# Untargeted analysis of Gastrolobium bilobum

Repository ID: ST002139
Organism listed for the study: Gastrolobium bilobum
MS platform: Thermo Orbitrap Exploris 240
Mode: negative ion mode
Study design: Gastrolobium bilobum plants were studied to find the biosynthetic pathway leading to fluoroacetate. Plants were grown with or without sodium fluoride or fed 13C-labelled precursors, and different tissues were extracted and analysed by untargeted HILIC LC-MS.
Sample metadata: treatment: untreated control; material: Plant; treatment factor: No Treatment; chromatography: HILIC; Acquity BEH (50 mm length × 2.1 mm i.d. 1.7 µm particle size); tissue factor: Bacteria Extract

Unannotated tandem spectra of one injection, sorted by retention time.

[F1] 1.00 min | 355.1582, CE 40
strong (>30%): 116.9285 202.0788 355.1581
medium (5-30%): 84.9388 99.9256 100.9336 203.0824 311.1682
weak (<5%): 61.9884

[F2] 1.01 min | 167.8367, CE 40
strong (>30%): 132.8679 167.8365

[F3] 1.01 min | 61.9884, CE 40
strong (>30%): 61.9884

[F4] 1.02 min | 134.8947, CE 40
strong (>30%): 134.8947
weak (<5%): 66.0098 99.9258

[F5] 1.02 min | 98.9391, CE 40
strong (>30%): 98.9392
weak (<5%): 74.0582

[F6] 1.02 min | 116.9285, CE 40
strong (>30%): 116.9286
medium (5-30%): 73.0295 99.9259
weak (<5%): 99.0087

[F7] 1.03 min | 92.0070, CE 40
strong (>30%): 44.9982 46.0016

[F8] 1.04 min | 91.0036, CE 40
strong (>30%): 44.9982

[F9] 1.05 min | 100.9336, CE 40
strong (>30%): 100.9336
weak (<5%): 83.9310

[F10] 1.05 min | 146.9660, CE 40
strong (>30%): 61.9884
medium (5-30%): 102.9316 146.9661

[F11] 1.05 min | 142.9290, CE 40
strong (>30%): 98.9392
medium (5-30%): 113.9265

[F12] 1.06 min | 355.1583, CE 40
strong (>30%): 116.9285 202.0788 355.1583
medium (5-30%): 61.9884 84.9387 99.9258 100.9335 203.0821 311.1686
weak (<5%): 297.1535

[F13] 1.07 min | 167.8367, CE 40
strong (>30%): 132.8680 134.8654

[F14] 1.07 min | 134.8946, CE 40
strong (>30%): 134.8947
weak (<5%): 66.0097 99.9259

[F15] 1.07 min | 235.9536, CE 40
strong (>30%): 61.9884 202.0789
medium (5-30%): 101.9411 145.9310 203.0829

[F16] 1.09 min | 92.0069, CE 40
strong (>30%): 44.9982 46.0016

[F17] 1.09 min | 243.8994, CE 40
strong (>30%): 61.9884 202.0789 243.8993
medium (5-30%): 173.9619 197.9064 203.0834
weak (<5%): 155.9523

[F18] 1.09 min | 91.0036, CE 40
strong (>30%): 44.9982

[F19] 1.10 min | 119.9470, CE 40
strong (>30%): 61.9884
medium (5-30%): 93.0209 119.9471

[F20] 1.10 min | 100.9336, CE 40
strong (>30%): 100.9336
weak (<5%): 83.9311

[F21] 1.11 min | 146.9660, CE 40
strong (>30%): 61.9884
medium (5-30%): 146.9660

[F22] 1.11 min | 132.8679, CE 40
strong (>30%): 132.8679
weak (<5%): 112.9857 115.9209

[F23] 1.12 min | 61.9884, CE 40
strong (>30%): 61.9884

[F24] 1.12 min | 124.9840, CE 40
strong (>30%): 61.9884

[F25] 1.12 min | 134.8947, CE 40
strong (>30%): 134.8947
weak (<5%): 66.0100 79.9576 99.9258 108.0313

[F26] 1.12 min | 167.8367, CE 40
strong (>30%): 132.8680 134.8655

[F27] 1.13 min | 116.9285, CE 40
strong (>30%): 116.9286
medium (5-30%): 99.9258
weak (<5%): 73.0296

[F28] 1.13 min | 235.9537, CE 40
strong (>30%): 61.9884 202.0790
medium (5-30%): 101.9411 145.9312 203.0827

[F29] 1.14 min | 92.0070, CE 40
strong (>30%): 44.9982 46.0016

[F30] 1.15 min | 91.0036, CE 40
strong (>30%): 44.9982

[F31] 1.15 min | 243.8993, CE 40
strong (>30%): 61.9883 202.0786 243.8994
medium (5-30%): 197.9063 203.0832

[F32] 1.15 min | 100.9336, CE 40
strong (>30%): 100.9336
weak (<5%): 83.9310

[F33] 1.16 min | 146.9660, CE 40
strong (>30%): 61.9884
medium (5-30%): 146.9660

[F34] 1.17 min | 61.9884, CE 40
strong (>30%): 61.9884

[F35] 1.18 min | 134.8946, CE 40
strong (>30%): 134.8947
weak (<5%): 66.0101 79.9576 99.9258

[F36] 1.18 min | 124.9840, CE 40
strong (>30%): 61.9884

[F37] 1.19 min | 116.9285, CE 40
strong (>30%): 116.9286
medium (5-30%): 99.9258
weak (<5%): 73.0296 89.0244

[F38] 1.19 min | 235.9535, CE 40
strong (>30%): 61.9884 202.0789
medium (5-30%): 101.9412 203.0825
weak (<5%): 145.9312

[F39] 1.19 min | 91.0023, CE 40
strong (>30%): 44.9982 46.0016

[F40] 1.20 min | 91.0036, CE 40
strong (>30%): 44.9982

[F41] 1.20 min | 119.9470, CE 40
strong (>30%): 61.9884
medium (5-30%): 93.0208 119.9469

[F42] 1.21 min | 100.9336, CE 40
strong (>30%): 100.9336
weak (<5%): 83.9310

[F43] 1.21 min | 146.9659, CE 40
strong (>30%): 61.9884
medium (5-30%): 146.9660

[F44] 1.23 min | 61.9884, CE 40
strong (>30%): 61.9883

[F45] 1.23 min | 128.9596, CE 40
strong (>30%): 44.9982 84.9387
medium (5-30%): 85.0296

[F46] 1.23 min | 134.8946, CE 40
strong (>30%): 134.8947
weak (<5%): 66.0097 79.9575 99.9258 102.9291

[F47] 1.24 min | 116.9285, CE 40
strong (>30%): 116.9286
medium (5-30%): 99.9258
weak (<5%): 73.0296

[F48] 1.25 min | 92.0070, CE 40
strong (>30%): 44.9982 46.0016

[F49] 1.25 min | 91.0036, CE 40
strong (>30%): 44.9982

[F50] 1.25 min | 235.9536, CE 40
strong (>30%): 61.9884 202.0788
medium (5-30%): 101.9411 145.9311 203.0829
weak (<5%): 191.9170

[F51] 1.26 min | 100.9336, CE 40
strong (>30%): 100.9336
weak (<5%): 83.9311

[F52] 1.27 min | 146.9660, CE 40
strong (>30%): 61.9884
medium (5-30%): 146.9660

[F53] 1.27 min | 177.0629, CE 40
strong (>30%): 44.9982
medium (5-30%): 40.4834 40.5436 64.9052 94.2111 107.2694 116.9291 119.6749 125.3206

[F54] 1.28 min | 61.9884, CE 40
strong (>30%): 61.9883

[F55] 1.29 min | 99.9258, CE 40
strong (>30%): 99.9258
weak (<5%): 44.6883 50.4207 55.4600 58.4825 63.3850 72.9935

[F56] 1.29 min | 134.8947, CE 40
strong (>30%): 134.8947
weak (<5%): 79.9573 93.0209 99.9259

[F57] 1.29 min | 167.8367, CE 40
strong (>30%): 132.8679 167.8367

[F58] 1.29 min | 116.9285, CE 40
strong (>30%): 116.9286
medium (5-30%): 99.9258
weak (<5%): 73.0295

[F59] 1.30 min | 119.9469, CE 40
strong (>30%): 61.9884
medium (5-30%): 93.0208 119.9471

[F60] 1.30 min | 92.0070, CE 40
strong (>30%): 44.9982 46.0016
